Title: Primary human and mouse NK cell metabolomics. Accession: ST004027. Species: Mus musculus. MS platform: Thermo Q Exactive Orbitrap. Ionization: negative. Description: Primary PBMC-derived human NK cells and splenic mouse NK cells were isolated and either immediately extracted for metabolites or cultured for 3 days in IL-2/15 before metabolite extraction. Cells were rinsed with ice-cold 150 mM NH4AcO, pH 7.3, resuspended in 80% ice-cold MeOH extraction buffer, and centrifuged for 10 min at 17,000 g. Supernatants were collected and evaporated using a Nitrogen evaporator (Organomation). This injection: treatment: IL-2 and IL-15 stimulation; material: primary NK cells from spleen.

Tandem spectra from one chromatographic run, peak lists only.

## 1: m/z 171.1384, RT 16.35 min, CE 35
(55.985,33)
(86.090,41)
(91.079,43)
(96.959,70)
(99.080,38)
(105.045,36)
(111.080,80)
(127.076,93)
(127.112,66)
(171.138,999)

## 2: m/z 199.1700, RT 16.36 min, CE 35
(58.993,127)
(68.995,214)
(99.005,87)
(121.094,52)
(128.996,644)
(154.958,60)
(199.170,999)

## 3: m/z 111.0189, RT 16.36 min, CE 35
(53.314,45)
(59.639,45)
(68.210,53)
(69.973,52)
(81.072,49)
(82.190,55)
(83.314,50)
(94.619,52)
(111.019,999)

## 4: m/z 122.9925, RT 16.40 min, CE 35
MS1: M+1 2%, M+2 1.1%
(56.995,43)
(60.992,999)

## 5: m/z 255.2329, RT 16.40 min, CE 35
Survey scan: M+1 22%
(91.078,37)
(255.233,999)

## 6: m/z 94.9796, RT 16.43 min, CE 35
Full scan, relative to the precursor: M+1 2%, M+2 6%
(76.969,999)
(94.980,322)

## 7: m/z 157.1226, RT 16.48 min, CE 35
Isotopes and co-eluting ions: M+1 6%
(54.993,15)
(60.992,22)
(79.981,14)
(81.985,15)
(90.970,109)
(91.079,37)
(94.980,17)
(113.060,72)
(113.096,25)
(139.075,16)
(143.956,17)
(157.123,999)

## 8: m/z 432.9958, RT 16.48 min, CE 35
(60.992,999)
(71.977,22)
(91.075,32)
(223.048,22)
(269.104,26)
(376.308,24)

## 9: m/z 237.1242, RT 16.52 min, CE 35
(91.075,999)
(91.080,537)
(166.054,658)
(237.125,930)

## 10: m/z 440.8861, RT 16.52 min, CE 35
(77.095,465)
(91.078,999)
(95.858,520)
(116.135,502)
(145.871,636)
(163.796,555)
(224.886,572)

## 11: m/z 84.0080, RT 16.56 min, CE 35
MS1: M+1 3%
(56.670,889)
(57.916,831)
(62.112,938)
(63.147,867)
(71.744,999)
(79.261,946)

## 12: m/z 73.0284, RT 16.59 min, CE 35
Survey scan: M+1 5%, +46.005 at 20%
(51.442,17)
(51.754,19)
(54.514,23)
(55.767,22)
(58.415,23)
(62.599,23)
(73.028,999)

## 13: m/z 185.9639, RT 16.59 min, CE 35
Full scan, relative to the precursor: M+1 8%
(60.992,999)
(61.995,599)
(115.960,601)
(144.885,388)
(176.861,437)

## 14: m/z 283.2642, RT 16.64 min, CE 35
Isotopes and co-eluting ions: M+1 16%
(62.432,80)
(73.321,81)
(76.190,98)
(87.266,93)
(147.052,87)
(156.076,102)
(194.274,105)
(283.264,999)

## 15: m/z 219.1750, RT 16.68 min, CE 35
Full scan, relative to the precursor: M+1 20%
(62.917,30)
(87.008,34)
(91.076,66)
(91.081,38)
(100.867,29)
(123.096,37)
(126.930,31)
(216.930,34)
(219.175,999)

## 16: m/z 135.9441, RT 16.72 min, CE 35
(91.079,154)
(109.941,999)
(135.944,478)

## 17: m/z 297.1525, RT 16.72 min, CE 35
(91.076,441)
(91.081,265)
(97.902,253)
(228.851,275)
(243.285,274)
(297.152,999)

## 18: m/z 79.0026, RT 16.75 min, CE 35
(60.992,999)

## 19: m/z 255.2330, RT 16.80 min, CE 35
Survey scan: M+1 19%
(60.424,11)
(91.077,20)
(148.542,14)
(200.543,12)
(255.233,999)

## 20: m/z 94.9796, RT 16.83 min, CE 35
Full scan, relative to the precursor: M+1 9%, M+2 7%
(76.969,999)
(94.980,336)

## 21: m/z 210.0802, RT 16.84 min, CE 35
(50.313,44)
(54.435,47)
(62.985,60)
(91.077,65)
(166.054,999)

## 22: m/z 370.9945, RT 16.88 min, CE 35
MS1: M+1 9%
(60.992,999)
(91.078,23)

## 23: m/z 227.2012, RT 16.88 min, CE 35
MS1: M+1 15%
(56.005,49)
(227.202,999)

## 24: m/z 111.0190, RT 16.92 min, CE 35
(57.308,42)
(60.811,46)
(64.817,46)
(74.345,46)
(75.419,48)
(111.019,999)

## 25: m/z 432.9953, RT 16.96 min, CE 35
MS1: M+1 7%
(60.992,999)
(91.076,44)
(388.442,24)

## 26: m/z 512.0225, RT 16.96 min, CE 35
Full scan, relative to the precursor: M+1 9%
(60.992,999)
(91.075,38)
(91.080,39)
(187.915,21)
(285.781,21)

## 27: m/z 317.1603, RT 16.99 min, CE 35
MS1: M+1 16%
(82.027,862)
(87.008,999)
(123.994,944)
(275.112,932)
(307.342,875)

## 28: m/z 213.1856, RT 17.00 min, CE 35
(50.050,105)
(118.877,164)
(213.186,999)

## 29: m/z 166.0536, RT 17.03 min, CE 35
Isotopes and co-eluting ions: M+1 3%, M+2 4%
(68.995,73)
(79.956,342)
(80.964,34)
(122.032,31)
(166.054,999)

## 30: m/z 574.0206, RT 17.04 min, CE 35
(60.992,999)
(91.079,58)
(124.974,20)

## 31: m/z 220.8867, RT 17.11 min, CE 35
(56.995,891)
(59.984,451)
(60.992,161)
(71.049,169)
(72.969,389)
(99.042,315)
(112.950,185)
(120.971,258)
(121.840,185)
(220.887,999)

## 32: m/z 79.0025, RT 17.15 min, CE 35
(60.992,999)

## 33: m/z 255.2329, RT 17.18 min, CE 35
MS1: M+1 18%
(78.466,10)
(86.700,12)
(91.076,13)
(98.914,11)
(103.729,11)
(188.531,12)
(255.233,999)

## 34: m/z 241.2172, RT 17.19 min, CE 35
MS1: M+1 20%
(75.582,93)
(100.386,97)
(111.634,102)
(121.159,98)
(160.632,122)
(241.217,999)

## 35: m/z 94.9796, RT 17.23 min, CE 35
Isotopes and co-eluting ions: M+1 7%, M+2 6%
(76.969,999)
(94.980,330)

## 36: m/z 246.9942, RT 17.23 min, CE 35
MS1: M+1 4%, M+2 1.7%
(60.992,999)

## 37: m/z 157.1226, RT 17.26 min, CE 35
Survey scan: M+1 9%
(55.965,12)
(56.933,12)
(60.992,25)
(74.993,58)
(90.970,52)
(111.081,17)
(113.060,53)
(113.096,35)
(132.089,18)
(139.075,22)
(157.123,999)

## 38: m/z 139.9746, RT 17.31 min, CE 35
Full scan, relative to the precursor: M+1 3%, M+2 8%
(60.992,999)
(74.993,541)
(80.034,257)
(95.984,431)
(122.906,336)

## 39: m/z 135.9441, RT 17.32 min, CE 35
(77.062,54)
(91.078,63)
(109.941,999)
(135.944,669)

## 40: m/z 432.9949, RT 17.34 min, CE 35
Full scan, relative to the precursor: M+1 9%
(60.992,999)
(115.040,20)
(352.711,26)

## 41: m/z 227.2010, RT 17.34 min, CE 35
(67.950,62)
(130.884,66)
(132.885,62)
(227.202,999)

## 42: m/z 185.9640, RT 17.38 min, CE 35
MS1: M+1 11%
(60.992,918)
(91.074,605)
(91.079,999)
(159.038,540)
(169.021,675)

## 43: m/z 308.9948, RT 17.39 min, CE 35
(60.992,999)
(91.076,39)
(134.143,20)

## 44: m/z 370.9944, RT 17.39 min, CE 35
(60.992,999)

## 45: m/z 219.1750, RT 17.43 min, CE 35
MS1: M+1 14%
(57.033,63)
(80.959,44)
(87.007,61)
(91.077,52)
(97.022,42)
(118.876,47)
(219.175,999)

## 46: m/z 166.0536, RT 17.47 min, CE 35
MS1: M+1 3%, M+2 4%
(68.995,66)
(79.956,346)
(80.964,29)
(122.032,45)
(166.054,999)

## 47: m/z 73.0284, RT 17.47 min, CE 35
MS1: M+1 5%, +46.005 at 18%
(62.090,22)
(64.263,24)
(73.028,999)

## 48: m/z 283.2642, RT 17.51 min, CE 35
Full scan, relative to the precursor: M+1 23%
(52.030,70)
(54.537,78)
(55.868,71)
(59.214,72)
(64.143,77)
(68.521,74)
(77.640,76)
(80.581,90)
(83.782,85)
(84.452,86)
(163.322,87)
(193.265,96)
(230.643,100)
(232.508,114)
(257.433,87)
(283.264,999)

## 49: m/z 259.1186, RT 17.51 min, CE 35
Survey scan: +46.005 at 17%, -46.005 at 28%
(87.008,999)
(91.076,546)
(97.065,478)
(134.852,477)
(145.051,481)
(162.874,459)
(245.091,402)

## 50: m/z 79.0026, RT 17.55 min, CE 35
(60.992,999)

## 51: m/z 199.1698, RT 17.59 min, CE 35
(58.993,130)
(68.995,159)
(91.075,55)
(91.080,62)
(94.983,52)
(99.006,52)
(106.870,48)
(109.065,44)
(128.996,588)
(146.987,68)
(154.000,45)
(154.959,150)
(199.170,999)
